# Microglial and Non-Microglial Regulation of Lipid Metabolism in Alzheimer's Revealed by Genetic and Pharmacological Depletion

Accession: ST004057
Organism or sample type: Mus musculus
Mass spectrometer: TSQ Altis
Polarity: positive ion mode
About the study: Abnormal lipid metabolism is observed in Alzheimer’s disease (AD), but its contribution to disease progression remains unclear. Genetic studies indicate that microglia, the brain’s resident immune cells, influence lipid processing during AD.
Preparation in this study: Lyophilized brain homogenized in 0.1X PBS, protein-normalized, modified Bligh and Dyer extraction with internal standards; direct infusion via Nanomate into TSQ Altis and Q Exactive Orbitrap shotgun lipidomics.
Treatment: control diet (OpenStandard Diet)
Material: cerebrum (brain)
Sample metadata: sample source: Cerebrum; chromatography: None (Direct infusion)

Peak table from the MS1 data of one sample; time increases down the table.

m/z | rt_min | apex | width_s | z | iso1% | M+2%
846.2 | 6.60 | 3.0e5 | 6 | - | - | -
687.5 | 6.60 | 3.0e5 | 34 | - | - | -
879.3 | 6.60 | 2.9e5 | 18 | - | - | -
645.2 | 6.61 | 3.5e5 | 21 | - | - | -
612.5 | 6.61 | 3.4e5 | 21 | - | - | -
709.3 | 6.61 | 3.3e5 | 14 | - | - | -
984.6 | 6.61 | 2.7e5 | 24 | - | - | -
730.3 | 6.63 | 4.8e5 | 17 | - | - | -
829.7 | 6.63 | 3.7e5 | 6 | - | - | -
859.0 | 6.63 | 3.0e5 | 26 | - | - | -
922.5 | 6.63 | 3.0e5 | 23 | - | - | -
956.6 | 6.63 | 2.8e5 | 21 | - | - | -
981.2 | 6.63 | 2.7e5 | 21 | - | - | -
900.8 | 6.64 | 3.2e5 | 23 | - | - | -
969.4 | 6.64 | 2.9e5 | 47 | - | - | -
880.2 | 6.64 | 2.8e5 | 26 | - | - | -
977.8 | 6.64 | 2.6e5 | 19 | - | - | -
914.1 | 6.65 | 3.6e5 | 18 | - | - | -
896.6 | 6.65 | 3.3e5 | 18 | - | - | -
690.3 | 6.65 | 2.8e5 | 23 | - | - | -
617.9 | 6.67 | 5.7e5 | 4 | - | - | -
943.4 | 6.67 | 2.9e5 | 10 | - | - | -
929.0 | 6.67 | 2.8e5 | 9 | - | - | -
941.0 | 6.67 | 2.8e5 | 13 | - | - | -
747.3 | 6.68 | 6.7e5 | 41 | - | - | -
924.5 | 6.68 | 2.9e5 | 24 | - | - | -
923.3 | 6.68 | 2.8e5 | 24 | - | - | -
877.0 | 6.68 | 2.8e5 | 32 | - | - | -
974.1 | 6.68 | 2.7e5 | 18 | - | - | -
897.8 | 6.69 | 3.8e5 | 4 | - | - | -
877.9 | 6.69 | 3.1e5 | 12 | - | - | -
998.8 | 6.69 | 2.8e5 | 6 | - | - | -
647.6 | 6.69 | 2.6e5 | 18 | - | - | -
653.1 | 6.71 | 3.1e5 | 6 | - | - | -
906.1 | 6.72 | 3.8e5 | 13 | - | - | -
633.0 | 6.72 | 2.7e5 | 9 | - | - | -
604.6 | 6.73 | 3.5e5 | 7 | - | - | -
872.7 | 6.75 | 4.6e5 | 6 | 1 | 68 | -
691.0 | 6.75 | 4.1e5 | 6 | - | - | -
609.5 | 6.75 | 2.8e5 | 4 | - | - | -
619.4 | 6.75 | 2.7e5 | 10 | - | - | -
979.6 | 6.76 | 2.9e5 | 5 | - | - | -
701.1 | 6.77 | 3.2e5 | 6 | - | - | -
749.8 | 6.79 | 4.1e5 | 13 | - | - | -
641.1 | 6.79 | 3.2e5 | 14 | - | - | -
669.1 | 6.80 | 3.5e5 | 14 | - | - | -
929.6 | 6.80 | 3.1e5 | 13 | - | - | -
706.9 | 6.80 | 2.9e5 | 7 | - | - | -
911.9 | 6.80 | 2.9e5 | 27 | - | - | -
617.1 | 6.81 | 3.1e5 | 15 | - | - | -
647.1 | 6.81 | 3.1e5 | 9 | - | - | -
857.9 | 6.81 | 2.9e5 | 4 | - | - | -
750.3 | 6.84 | 1.2e6 | 4 | - | - | -
822.9 | 6.87 | 3.5e5 | 4 | - | - | -
958.9 | 6.87 | 3.3e5 | 18 | - | - | -
853.0 | 6.88 | 3.6e5 | 10 | - | - | -
712.4 | 6.89 | 1.7e6 | 5 | - | - | -
856.3 | 6.89 | 3.0e5 | 10 | - | - | -
778.3 | 6.92 | 5.2e5 | 7 | - | - | -
859.8 | 6.93 | 2.8e5 | 14 | - | - | -
